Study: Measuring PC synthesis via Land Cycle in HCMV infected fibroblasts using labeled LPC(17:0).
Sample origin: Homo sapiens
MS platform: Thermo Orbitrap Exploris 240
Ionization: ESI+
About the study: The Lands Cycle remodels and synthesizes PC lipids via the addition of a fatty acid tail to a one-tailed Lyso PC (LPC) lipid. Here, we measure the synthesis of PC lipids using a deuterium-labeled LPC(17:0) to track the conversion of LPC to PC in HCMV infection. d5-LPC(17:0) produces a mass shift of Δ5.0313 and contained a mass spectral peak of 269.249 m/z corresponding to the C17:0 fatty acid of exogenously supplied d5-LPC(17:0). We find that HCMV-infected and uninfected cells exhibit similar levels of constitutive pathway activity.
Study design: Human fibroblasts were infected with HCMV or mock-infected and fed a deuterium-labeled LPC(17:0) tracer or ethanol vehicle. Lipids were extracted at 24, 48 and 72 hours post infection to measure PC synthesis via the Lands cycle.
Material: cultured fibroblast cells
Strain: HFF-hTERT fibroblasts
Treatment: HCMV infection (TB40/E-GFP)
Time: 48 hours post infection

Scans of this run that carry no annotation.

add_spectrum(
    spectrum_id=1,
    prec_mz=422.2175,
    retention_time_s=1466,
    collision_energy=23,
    ms2=[(52.995, 16), (145.963, 16), (163.074, 16), (182.971, 16), (192.776, 15), (223.227, 17), (228.966, 100), (277.949, 15), (362.744, 17), (389.155, 16)]
)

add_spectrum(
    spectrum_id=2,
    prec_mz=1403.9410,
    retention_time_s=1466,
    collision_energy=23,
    ms2=[(199.958, 74), (275.083, 83), (318.183, 79), (346.265, 71), (452.778, 100), (510.291, 85), (788.410, 80)]
)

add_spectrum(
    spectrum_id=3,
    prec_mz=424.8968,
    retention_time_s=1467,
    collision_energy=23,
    ms2=[(69.008, 58), (202.089, 100)]
)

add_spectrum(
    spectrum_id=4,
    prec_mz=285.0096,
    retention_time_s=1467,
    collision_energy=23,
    ms2=[(55.155, 86), (96.565, 90), (115.746, 98), (245.920, 100)]
)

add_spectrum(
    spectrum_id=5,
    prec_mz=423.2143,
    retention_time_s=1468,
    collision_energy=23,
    ms2=[(66.937, 7), (191.029, 7), (201.071, 8), (228.967, 13), (349.060, 6), (365.797, 6), (366.318, 6), (399.826, 8), (423.214, 100)]
)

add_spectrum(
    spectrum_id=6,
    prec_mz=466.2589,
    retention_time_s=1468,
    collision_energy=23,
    ms2=[(52.011, 92), (70.503, 83), (83.779, 100), (88.275, 93), (88.978, 97), (106.366, 96), (111.583, 90), (123.741, 92), (181.550, 97), (269.055, 94)]
)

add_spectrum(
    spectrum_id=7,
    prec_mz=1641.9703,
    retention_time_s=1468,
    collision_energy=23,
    ms2=[(218.600, 71), (228.961, 100), (229.231, 73), (259.871, 68), (352.484, 70), (377.138, 67), (422.813, 89), (492.648, 67), (784.167, 73), (1395.872, 75)]
)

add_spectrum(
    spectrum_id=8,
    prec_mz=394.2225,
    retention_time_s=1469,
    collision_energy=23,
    ms2=[(87.882, 81), (118.039, 78), (228.965, 95), (303.854, 100), (304.729, 89)]
)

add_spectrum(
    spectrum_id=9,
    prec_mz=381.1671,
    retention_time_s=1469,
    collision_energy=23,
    ms2=[(94.118, 7), (322.814, 6), (328.810, 6), (381.167, 100)]
)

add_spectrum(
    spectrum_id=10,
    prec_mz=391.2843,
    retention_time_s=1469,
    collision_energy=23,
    ms2=[(60.589, 79), (64.271, 80), (65.285, 100), (69.451, 80), (73.632, 82), (91.637, 83), (138.805, 96), (167.482, 99), (196.754, 82), (225.287, 87)]
)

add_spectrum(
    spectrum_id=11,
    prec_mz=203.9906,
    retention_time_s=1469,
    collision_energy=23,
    ms2=[(100.040, 15), (103.916, 17), (136.178, 16), (203.991, 100)]
)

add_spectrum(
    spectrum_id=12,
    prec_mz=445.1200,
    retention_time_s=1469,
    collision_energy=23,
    ms2=[(50.001, 58), (202.066, 100), (228.973, 75), (359.030, 68)]
)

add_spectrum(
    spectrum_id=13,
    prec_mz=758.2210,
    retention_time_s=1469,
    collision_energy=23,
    ms2=[(221.085, 22), (239.095, 21), (281.050, 40), (295.104, 10), (299.062, 100), (355.070, 52), (359.027, 33), (415.037, 40), (429.088, 62), (503.107, 52)]
)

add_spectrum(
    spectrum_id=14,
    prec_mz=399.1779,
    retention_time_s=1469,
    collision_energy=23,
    ms2=[(66.070, 2), (123.993, 3), (125.983, 2), (139.977, 2), (228.969, 2), (232.022, 2), (234.229, 2), (323.210, 3), (387.929, 2), (399.177, 100)]
)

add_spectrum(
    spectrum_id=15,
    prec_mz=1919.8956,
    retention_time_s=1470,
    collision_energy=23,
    ms2=[(167.495, 19), (228.970, 100), (525.948, 18), (623.109, 18), (730.976, 19), (778.851, 20), (898.299, 19), (946.432, 20), (1222.737, 19)]
)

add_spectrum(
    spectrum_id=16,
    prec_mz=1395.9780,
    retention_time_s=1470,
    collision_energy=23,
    ms2=[(163.884, 79), (260.911, 84), (392.674, 88), (431.526, 100), (552.027, 95)]
)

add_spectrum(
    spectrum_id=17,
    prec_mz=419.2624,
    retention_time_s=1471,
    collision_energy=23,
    ms2=[(65.021, 84), (134.028, 79), (228.961, 100), (243.060, 82), (350.208, 92), (387.678, 77)]
)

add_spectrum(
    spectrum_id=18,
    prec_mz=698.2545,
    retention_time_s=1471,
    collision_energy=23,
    ms2=[(138.877, 57), (170.989, 51), (228.969, 73), (239.095, 100), (249.261, 65), (295.103, 80), (460.409, 59)]
)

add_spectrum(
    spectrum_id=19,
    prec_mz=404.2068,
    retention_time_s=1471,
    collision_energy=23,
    ms2=[(88.978, 96), (98.100, 71), (209.179, 83), (228.960, 91), (228.972, 100), (255.306, 63), (316.887, 65), (319.106, 65)]
)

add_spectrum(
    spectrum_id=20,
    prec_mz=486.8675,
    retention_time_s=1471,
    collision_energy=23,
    ms2=[(62.009, 90), (75.997, 100), (99.872, 90), (165.074, 87), (182.112, 89), (284.741, 86)]
)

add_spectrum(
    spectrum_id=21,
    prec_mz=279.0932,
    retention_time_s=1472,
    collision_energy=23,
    ms2=[(51.564, 5), (56.638, 6), (59.505, 5), (63.572, 6), (111.697, 6), (121.282, 5), (142.557, 6), (228.968, 6), (242.542, 6), (279.093, 100)]
)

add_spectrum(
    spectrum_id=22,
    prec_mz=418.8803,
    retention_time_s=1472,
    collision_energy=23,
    ms2=[(55.053, 15), (111.965, 15), (182.230, 16), (202.078, 100), (206.051, 14), (277.726, 15)]
)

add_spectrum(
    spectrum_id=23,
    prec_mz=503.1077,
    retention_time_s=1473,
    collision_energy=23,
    ms2=[(85.113, 14), (149.045, 16), (167.056, 25), (182.986, 14), (199.106, 14), (202.078, 100), (228.969, 30), (281.053, 25), (299.062, 43), (415.035, 34)]
)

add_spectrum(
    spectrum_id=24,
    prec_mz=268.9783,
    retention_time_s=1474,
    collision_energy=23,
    ms2=[(72.927, 15), (141.824, 14), (202.078, 100), (203.082, 19), (228.961, 26), (228.974, 21), (243.957, 15)]
)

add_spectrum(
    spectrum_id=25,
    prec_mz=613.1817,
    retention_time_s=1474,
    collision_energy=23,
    ms2=[(78.885, 16), (121.840, 19), (140.108, 18), (155.153, 16), (202.078, 100), (357.070, 34), (596.029, 17), (613.185, 19)]
)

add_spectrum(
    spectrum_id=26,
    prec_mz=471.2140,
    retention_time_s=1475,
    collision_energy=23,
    ms2=[(91.104, 16), (138.851, 15), (143.024, 14), (178.807, 15), (202.078, 72), (228.961, 26), (228.973, 24), (245.009, 17), (280.809, 15), (471.214, 100)]
)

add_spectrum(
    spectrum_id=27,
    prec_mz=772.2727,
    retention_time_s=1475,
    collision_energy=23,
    ms2=[(80.948, 24), (93.052, 21), (113.040, 16), (202.078, 100), (312.856, 19), (551.164, 18)]
)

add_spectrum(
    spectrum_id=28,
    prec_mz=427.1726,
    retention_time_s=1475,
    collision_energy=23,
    ms2=[(169.037, 13), (205.166, 14), (228.969, 18), (245.868, 15), (246.945, 14), (260.076, 14), (283.730, 16), (427.173, 100)]
)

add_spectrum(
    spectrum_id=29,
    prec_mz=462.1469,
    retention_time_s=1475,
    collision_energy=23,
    ms2=[(56.743, 93), (68.787, 100), (93.181, 93), (117.964, 84), (136.489, 93), (144.323, 92), (151.235, 89), (165.892, 92), (171.414, 86), (419.908, 89)]
)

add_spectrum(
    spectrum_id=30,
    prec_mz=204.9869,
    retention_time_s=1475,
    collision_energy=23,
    ms2=[(84.960, 20), (88.978, 23), (204.987, 100)]
)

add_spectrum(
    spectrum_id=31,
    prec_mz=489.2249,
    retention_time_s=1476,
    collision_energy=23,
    ms2=[(56.065, 5), (63.011, 5), (228.964, 14), (232.734, 6), (396.196, 6), (489.225, 100)]
)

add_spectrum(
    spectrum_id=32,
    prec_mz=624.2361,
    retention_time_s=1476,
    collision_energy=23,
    ms2=[(93.010, 42), (202.066, 100), (219.974, 40), (228.967, 57), (378.067, 41), (447.811, 41), (482.672, 44)]
)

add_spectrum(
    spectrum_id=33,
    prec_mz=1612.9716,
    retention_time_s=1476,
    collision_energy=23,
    ms2=[(223.281, 100), (280.357, 75), (314.939, 82), (396.703, 81), (578.074, 85), (669.843, 80), (684.508, 81), (850.461, 76), (955.595, 85), (1364.128, 92)]
)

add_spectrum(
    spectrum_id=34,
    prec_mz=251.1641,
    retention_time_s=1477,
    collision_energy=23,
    ms2=[(135.081, 63), (137.022, 19), (251.164, 100)]
)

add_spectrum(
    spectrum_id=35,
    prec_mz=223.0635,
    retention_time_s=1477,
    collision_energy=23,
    ms2=[(148.944, 20), (205.223, 18), (223.064, 100)]
)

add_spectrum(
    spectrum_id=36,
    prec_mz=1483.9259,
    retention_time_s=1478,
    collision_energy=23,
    ms2=[(252.837, 100), (276.464, 90), (293.371, 94)]
)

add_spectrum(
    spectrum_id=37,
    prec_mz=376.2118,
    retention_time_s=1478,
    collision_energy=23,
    ms2=[(55.007, 54), (228.964, 100), (254.838, 53), (347.305, 49), (349.103, 46)]
)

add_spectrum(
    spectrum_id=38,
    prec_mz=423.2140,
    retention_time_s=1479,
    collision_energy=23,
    ms2=[(66.034, 8), (228.958, 7), (228.970, 11), (232.824, 7), (339.297, 7), (368.972, 7), (423.214, 100)]
)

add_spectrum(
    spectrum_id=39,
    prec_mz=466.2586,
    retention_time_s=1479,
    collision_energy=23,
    ms2=[(103.029, 54), (120.149, 54), (125.973, 46), (156.875, 54), (191.868, 45), (202.089, 100), (225.109, 60), (228.968, 76), (421.795, 47), (447.303, 50)]
)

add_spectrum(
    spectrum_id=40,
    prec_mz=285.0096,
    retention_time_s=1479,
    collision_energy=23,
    ms2=[(63.059, 49), (105.965, 46), (139.183, 48), (190.791, 45), (202.089, 100), (228.965, 73)]
)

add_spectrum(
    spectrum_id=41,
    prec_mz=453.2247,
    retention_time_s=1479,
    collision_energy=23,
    ms2=[(76.544, 24), (79.778, 27), (81.587, 22), (95.288, 24), (116.992, 22), (124.481, 23), (139.281, 24), (254.066, 22), (329.444, 26), (453.225, 100)]
)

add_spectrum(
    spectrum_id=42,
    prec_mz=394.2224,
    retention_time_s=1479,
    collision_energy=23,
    ms2=[(113.949, 58), (151.149, 60), (228.966, 100), (346.052, 61)]
)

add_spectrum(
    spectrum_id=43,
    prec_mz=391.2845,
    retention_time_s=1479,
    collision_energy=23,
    ms2=[(88.978, 29), (126.948, 21), (136.177, 28), (165.996, 29), (202.066, 39), (228.958, 100), (228.974, 82), (311.069, 21)]
)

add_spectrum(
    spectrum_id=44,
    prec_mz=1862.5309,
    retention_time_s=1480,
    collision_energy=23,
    ms2=[(194.319, 71), (204.871, 68), (228.971, 85), (236.168, 73), (240.256, 71), (291.183, 72), (316.995, 69), (470.458, 80), (950.405, 100), (1286.508, 83)]
)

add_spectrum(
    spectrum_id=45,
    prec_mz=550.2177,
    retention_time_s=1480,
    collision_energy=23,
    ms2=[(128.063, 62), (175.223, 55), (178.049, 59), (338.386, 100), (352.288, 57), (535.771, 55)]
)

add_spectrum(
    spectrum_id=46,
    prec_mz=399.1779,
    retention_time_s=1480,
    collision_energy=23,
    ms2=[(109.987, 3), (250.831, 2), (344.358, 3), (383.852, 3), (399.177, 100)]
)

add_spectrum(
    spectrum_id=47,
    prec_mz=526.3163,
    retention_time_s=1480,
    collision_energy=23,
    ms2=[(63.999, 18), (122.086, 17), (166.139, 20), (184.888, 22), (198.085, 21), (224.008, 18), (228.959, 100), (228.975, 50), (291.035, 19), (332.097, 20)]
)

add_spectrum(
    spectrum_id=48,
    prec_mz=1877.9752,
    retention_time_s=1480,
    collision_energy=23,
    ms2=[(169.188, 59), (202.089, 100), (228.965, 68), (505.410, 54), (608.009, 54), (750.454, 64), (905.324, 70), (962.491, 61), (966.559, 60), (1418.863, 69)]
)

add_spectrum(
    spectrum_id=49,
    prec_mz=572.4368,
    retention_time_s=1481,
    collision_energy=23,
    ms2=[(180.105, 82), (215.963, 90), (286.752, 84), (371.325, 79), (565.819, 100)]
)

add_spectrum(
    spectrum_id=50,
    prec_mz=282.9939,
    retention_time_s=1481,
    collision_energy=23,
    ms2=[(96.115, 83), (209.765, 100), (228.960, 98), (253.139, 87)]
)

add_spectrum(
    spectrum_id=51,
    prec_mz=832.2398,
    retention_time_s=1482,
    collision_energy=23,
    ms2=[(202.089, 16), (221.085, 10), (228.968, 23), (239.095, 9), (281.051, 14), (299.061, 38), (355.070, 100), (359.029, 14), (415.036, 17), (429.090, 18)]
)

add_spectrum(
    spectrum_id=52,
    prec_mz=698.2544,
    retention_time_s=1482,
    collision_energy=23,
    ms2=[(221.084, 87), (228.962, 86), (239.096, 82), (262.199, 60), (264.003, 58), (369.120, 100), (519.247, 59)]
)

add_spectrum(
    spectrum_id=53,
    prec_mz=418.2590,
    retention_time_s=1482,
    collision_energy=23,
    ms2=[(101.069, 62), (228.964, 100), (258.728, 77), (268.777, 73), (350.894, 85)]
)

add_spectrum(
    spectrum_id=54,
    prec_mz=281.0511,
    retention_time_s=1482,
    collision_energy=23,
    ms2=[(76.085, 27), (85.993, 33), (103.133, 28), (251.027, 27), (281.051, 100)]
)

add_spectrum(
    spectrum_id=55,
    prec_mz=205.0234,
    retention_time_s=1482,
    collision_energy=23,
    ms2=[(75.081, 10), (88.978, 13), (205.023, 100)]
)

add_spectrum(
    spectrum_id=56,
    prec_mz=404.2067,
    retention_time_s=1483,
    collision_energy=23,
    ms2=[(59.021, 56), (79.940, 48), (80.032, 46), (114.067, 56), (184.985, 56), (202.089, 100), (228.970, 100), (279.763, 63)]
)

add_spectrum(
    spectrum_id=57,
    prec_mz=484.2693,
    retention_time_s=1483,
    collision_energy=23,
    ms2=[(102.041, 43), (156.086, 39), (228.969, 40), (236.261, 38), (242.256, 35), (264.981, 35), (275.007, 48), (332.655, 40), (421.977, 40), (484.274, 100)]
)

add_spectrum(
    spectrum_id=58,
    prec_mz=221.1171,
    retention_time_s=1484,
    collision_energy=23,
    ms2=[(73.103, 5), (90.977, 26), (193.123, 6), (216.837, 6), (221.117, 100)]
)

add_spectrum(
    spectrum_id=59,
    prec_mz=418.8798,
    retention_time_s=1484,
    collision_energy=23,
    ms2=[(52.629, 76), (53.712, 88), (56.296, 94), (99.885, 96), (109.326, 82), (130.622, 87), (136.519, 79), (177.115, 100), (218.758, 92)]
)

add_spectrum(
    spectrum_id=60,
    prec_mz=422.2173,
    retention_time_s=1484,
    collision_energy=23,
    ms2=[(61.046, 57), (81.996, 56), (126.051, 60), (137.176, 59), (228.959, 100), (228.971, 87), (416.268, 64)]
)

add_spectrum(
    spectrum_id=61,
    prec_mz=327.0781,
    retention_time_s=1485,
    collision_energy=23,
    ms2=[(208.794, 22), (237.757, 25), (327.079, 100)]
)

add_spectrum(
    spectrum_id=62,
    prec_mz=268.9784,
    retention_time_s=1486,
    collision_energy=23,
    ms2=[(95.056, 67), (105.067, 55), (161.201, 59), (228.962, 100)]
)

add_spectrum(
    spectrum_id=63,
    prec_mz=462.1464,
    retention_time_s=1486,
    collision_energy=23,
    ms2=[(60.914, 14), (92.076, 13), (106.953, 13), (174.908, 12), (202.066, 30), (228.962, 100), (245.248, 12), (248.020, 12)]
)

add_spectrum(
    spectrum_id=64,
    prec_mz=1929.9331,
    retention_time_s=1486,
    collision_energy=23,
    ms2=[(153.922, 42), (202.066, 100), (228.965, 59), (332.779, 42), (858.003, 44), (903.499, 49), (1213.037, 54), (1420.035, 56)]
)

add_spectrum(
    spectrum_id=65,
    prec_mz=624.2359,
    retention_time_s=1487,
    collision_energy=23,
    ms2=[(94.904, 52), (148.949, 52), (166.894, 51), (173.092, 51), (200.049, 59), (208.832, 51), (226.818, 53), (228.969, 100), (307.279, 50), (393.184, 52)]
)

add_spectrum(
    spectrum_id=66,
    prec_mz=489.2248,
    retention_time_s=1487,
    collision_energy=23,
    ms2=[(228.962, 40), (239.740, 7), (365.247, 6), (405.751, 6), (489.225, 100)]
)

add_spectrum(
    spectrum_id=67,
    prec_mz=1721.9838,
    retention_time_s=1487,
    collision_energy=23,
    ms2=[(159.230, 80), (159.985, 81), (243.469, 73), (325.167, 100), (428.954, 75), (586.799, 86), (1306.688, 79), (1436.168, 89)]
)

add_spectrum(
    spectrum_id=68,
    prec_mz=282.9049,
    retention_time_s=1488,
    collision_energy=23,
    ms2=[(100.994, 87), (214.130, 83), (228.970, 100), (237.048, 81)]
)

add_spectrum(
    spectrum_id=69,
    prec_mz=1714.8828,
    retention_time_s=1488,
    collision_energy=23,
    ms2=[(168.091, 20), (202.078, 100), (240.533, 22), (314.751, 23), (504.721, 22), (553.898, 24), (1308.068, 24)]
)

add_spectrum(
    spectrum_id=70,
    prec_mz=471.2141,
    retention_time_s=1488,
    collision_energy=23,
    ms2=[(57.984, 15), (157.843, 18), (202.078, 95), (228.963, 25), (412.768, 16), (471.216, 100)]
)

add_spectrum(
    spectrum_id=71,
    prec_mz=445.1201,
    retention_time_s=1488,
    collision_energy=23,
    ms2=[(88.978, 19), (202.078, 100), (224.778, 18), (228.968, 21)]
)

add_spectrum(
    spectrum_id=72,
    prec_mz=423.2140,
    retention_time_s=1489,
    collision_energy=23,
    ms2=[(99.863, 6), (155.150, 6), (186.188, 5), (202.078, 33), (203.082, 8), (228.971, 16), (290.310, 6), (423.214, 100)]
)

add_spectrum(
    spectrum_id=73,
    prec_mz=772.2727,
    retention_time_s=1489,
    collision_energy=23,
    ms2=[(80.948, 21), (104.994, 18), (202.078, 100), (228.970, 23), (245.958, 17), (366.686, 17)]
)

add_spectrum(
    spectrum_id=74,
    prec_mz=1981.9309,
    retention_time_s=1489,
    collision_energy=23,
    ms2=[(156.381, 20), (162.629, 19), (198.085, 19), (202.077, 100), (262.329, 20), (272.258, 22), (590.837, 20), (1321.336, 23), (1563.484, 25), (1607.825, 25)]
)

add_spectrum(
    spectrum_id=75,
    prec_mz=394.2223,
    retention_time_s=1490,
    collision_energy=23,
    ms2=[(55.930, 22), (59.910, 20), (88.978, 38), (157.937, 21), (202.077, 100), (203.082, 30), (228.960, 24), (260.783, 20), (355.197, 19), (382.871, 20)]
)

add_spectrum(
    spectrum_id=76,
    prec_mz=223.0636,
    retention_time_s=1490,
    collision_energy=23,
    ms2=[(57.042, 17), (93.024, 20), (132.870, 19), (145.140, 18), (202.078, 100), (223.064, 57)]
)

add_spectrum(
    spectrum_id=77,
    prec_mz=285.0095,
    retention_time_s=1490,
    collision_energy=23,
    ms2=[(124.088, 17), (144.167, 16), (202.078, 100), (228.965, 19)]
)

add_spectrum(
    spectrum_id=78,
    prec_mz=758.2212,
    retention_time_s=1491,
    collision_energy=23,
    ms2=[(149.045, 13), (221.085, 16), (239.095, 18), (281.051, 33), (299.061, 100), (355.070, 42), (359.028, 41), (415.036, 45), (429.089, 57), (503.107, 47)]
)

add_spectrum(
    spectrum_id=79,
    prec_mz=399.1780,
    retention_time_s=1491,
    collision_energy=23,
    ms2=[(81.910, 2), (146.021, 2), (172.997, 2), (228.961, 5), (228.973, 4), (252.753, 2), (263.924, 3), (399.178, 100)]
)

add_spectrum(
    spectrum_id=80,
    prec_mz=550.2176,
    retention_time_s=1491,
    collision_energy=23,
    ms2=[(127.698, 42), (132.715, 37), (135.692, 37), (167.328, 37), (190.739, 38), (228.967, 100), (301.530, 44), (303.058, 37), (335.355, 38), (423.554, 38)]
)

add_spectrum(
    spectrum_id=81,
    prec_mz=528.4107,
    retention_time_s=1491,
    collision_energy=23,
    ms2=[(58.939, 90), (74.015, 84), (133.086, 100), (463.498, 94), (511.370, 94)]
)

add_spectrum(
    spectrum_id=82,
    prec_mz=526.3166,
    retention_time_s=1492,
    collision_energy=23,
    ms2=[(137.129, 49), (228.964, 100), (237.813, 46), (338.807, 48)]
)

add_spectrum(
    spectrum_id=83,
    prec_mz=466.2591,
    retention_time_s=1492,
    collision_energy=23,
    ms2=[(53.965, 61), (55.992, 62), (197.787, 71), (228.968, 100), (247.779, 64), (309.896, 64)]
)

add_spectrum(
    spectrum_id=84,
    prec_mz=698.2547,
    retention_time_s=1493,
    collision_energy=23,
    ms2=[(99.033, 56), (121.869, 55), (228.963, 100), (282.243, 54), (471.285, 58), (617.583, 61), (663.230, 70)]
)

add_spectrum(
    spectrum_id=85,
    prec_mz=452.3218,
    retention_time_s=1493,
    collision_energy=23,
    ms2=[(51.897, 13), (69.958, 13), (102.020, 20), (120.876, 12), (206.997, 13), (228.953, 21), (228.969, 100), (379.794, 14), (392.723, 15)]
)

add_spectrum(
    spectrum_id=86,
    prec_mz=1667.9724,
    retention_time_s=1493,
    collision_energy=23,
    ms2=[(191.650, 43), (218.781, 40), (224.890, 41), (228.968, 100), (303.642, 39), (807.503, 46), (920.573, 46), (1141.812, 57), (1388.984, 56), (1605.790, 45)]
)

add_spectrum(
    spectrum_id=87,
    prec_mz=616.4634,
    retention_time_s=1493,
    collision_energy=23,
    ms2=[(177.039, 98), (370.393, 100), (452.669, 98), (546.473, 100)]
)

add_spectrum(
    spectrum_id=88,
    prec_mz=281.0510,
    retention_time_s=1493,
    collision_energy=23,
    ms2=[(57.241, 36), (73.762, 45), (77.532, 42), (80.913, 35), (82.579, 40), (92.056, 36), (149.740, 41), (157.416, 47), (221.701, 38), (281.052, 100)]
)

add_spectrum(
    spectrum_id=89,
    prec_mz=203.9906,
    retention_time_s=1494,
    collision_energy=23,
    ms2=[(88.978, 20), (158.172, 18), (202.066, 30), (203.991, 100)]
)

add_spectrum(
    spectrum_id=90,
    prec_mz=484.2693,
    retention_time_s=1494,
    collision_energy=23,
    ms2=[(150.191, 41), (251.049, 49), (313.830, 46), (363.156, 38), (484.275, 100)]
)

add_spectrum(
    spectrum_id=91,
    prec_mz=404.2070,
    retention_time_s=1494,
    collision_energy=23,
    ms2=[(50.047, 31), (72.997, 25), (95.939, 28), (112.917, 26), (151.195, 25), (228.958, 96), (228.974, 100), (386.937, 26)]
)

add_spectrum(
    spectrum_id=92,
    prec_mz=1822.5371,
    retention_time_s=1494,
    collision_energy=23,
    ms2=[(199.674, 71), (966.888, 85), (1053.483, 87), (1278.769, 100), (1668.532, 94)]
)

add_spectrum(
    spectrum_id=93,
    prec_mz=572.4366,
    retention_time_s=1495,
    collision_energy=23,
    ms2=[(228.967, 92), (251.169, 80), (327.765, 100), (427.668, 93)]
)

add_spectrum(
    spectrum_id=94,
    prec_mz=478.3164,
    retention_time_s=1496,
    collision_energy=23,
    ms2=[(57.895, 46), (124.005, 42), (141.846, 39), (202.089, 77), (228.962, 100), (402.458, 44)]
)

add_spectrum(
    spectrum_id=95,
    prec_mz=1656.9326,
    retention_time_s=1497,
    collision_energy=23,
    ms2=[(156.213, 78), (157.964, 83), (174.348, 82), (245.597, 94), (395.603, 91), (402.328, 81), (755.038, 88), (1390.038, 100)]
)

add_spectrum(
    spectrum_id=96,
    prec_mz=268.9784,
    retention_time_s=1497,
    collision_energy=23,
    ms2=[(51.527, 62), (57.183, 54), (57.366, 56), (71.859, 56), (76.169, 60), (83.270, 63), (166.927, 55), (202.089, 100), (228.967, 98), (252.534, 64)]
)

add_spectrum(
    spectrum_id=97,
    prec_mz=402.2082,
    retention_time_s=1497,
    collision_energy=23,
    ms2=[(66.975, 13), (107.864, 12), (195.242, 11), (199.892, 11), (228.966, 100)]
)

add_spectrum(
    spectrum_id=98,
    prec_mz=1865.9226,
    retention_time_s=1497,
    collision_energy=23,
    ms2=[(151.208, 49), (168.889, 48), (202.089, 100), (242.208, 58), (312.590, 52), (379.969, 46), (424.154, 58), (510.096, 54), (527.246, 48), (642.055, 50)]
)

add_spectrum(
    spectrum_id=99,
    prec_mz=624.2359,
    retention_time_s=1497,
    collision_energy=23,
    ms2=[(66.910, 59), (80.005, 53), (202.066, 83), (228.963, 100), (253.130, 63), (503.409, 57), (585.080, 57), (600.104, 59)]
)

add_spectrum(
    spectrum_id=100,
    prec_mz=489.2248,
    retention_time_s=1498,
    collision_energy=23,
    ms2=[(79.915, 6), (89.971, 6), (134.163, 6), (202.089, 12), (217.809, 7), (228.972, 18), (296.239, 6), (433.475, 7), (489.225, 100)]
)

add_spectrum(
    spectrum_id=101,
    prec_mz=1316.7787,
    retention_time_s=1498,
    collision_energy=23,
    ms2=[(228.968, 100), (505.460, 73), (624.532, 67), (687.367, 57), (719.928, 61), (1003.377, 65), (1075.337, 57)]
)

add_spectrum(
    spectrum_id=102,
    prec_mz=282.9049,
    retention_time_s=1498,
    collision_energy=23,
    ms2=[(89.120, 58), (137.015, 90), (228.971, 100)]
)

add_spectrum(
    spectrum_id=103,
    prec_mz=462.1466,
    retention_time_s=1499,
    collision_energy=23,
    ms2=[(162.183, 84), (196.773, 100), (237.069, 88), (420.282, 85)]
)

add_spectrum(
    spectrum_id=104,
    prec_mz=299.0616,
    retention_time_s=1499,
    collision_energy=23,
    ms2=[(89.091, 41), (181.006, 37), (202.066, 79), (225.127, 100), (228.965, 83), (241.287, 39)]
)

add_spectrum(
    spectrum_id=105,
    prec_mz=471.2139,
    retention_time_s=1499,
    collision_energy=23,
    ms2=[(60.060, 15), (120.108, 15), (135.152, 17), (261.738, 15), (471.214, 100)]
)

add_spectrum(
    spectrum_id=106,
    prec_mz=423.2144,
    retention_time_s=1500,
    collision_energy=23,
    ms2=[(88.978, 5), (97.934, 6), (101.058, 6), (164.138, 5), (192.196, 6), (228.972, 5), (262.295, 5), (267.840, 5), (299.694, 5), (423.214, 100)]
)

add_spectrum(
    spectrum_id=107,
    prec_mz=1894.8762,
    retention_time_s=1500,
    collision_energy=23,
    ms2=[(228.961, 100), (235.225, 58), (410.074, 60), (512.956, 60), (823.970, 73), (936.828, 62), (1759.830, 70), (1786.453, 83)]
)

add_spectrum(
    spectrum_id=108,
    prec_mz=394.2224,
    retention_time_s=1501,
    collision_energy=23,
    ms2=[(101.875, 98), (150.007, 99), (152.074, 100)]
)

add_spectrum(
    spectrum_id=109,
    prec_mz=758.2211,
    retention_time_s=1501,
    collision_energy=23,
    ms2=[(167.055, 15), (221.085, 14), (239.096, 15), (281.052, 33), (299.062, 100), (355.070, 48), (359.029, 36), (415.035, 52), (429.089, 65), (503.107, 53)]
)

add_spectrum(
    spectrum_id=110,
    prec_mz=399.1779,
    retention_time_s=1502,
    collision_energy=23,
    ms2=[(123.974, 2), (223.769, 2), (228.959, 3), (350.756, 3), (399.178, 100)]
)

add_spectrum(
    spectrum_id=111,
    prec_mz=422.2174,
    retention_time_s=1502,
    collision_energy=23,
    ms2=[(88.978, 92), (89.960, 78), (122.869, 81), (140.082, 76), (242.790, 100), (335.384, 76)]
)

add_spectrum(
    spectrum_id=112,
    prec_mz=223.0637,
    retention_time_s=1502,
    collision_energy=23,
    ms2=[(116.038, 17), (223.064, 100)]
)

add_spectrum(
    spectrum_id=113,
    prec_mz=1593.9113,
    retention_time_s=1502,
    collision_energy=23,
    ms2=[(202.089, 100), (236.820, 48), (343.527, 48), (811.683, 49), (824.555, 61), (1027.990, 51), (1161.048, 56), (1250.671, 56)]
)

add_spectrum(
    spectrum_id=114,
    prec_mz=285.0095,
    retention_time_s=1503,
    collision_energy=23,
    ms2=[(114.868, 95), (151.196, 100), (198.781, 98)]
)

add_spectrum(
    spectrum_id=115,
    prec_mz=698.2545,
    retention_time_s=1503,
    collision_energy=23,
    ms2=[(88.978, 51), (114.055, 49), (174.789, 48), (228.959, 100), (228.972, 99)]
)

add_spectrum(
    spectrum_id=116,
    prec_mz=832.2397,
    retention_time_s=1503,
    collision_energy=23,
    ms2=[(202.066, 17), (221.085, 12), (228.967, 20), (239.095, 17), (281.051, 10), (299.062, 37), (355.070, 100), (359.029, 11), (415.038, 16), (429.090, 20)]
)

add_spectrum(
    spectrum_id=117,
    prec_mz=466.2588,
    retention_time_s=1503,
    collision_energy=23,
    ms2=[(72.915, 74), (87.110, 69), (88.978, 72), (169.192, 81), (194.834, 76), (201.880, 79), (228.970, 100), (420.314, 77), (426.938, 84), (438.534, 75)]
)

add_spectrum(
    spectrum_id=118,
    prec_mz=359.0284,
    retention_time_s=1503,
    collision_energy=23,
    ms2=[(64.004, 95), (88.978, 100), (118.110, 86), (279.836, 88)]
)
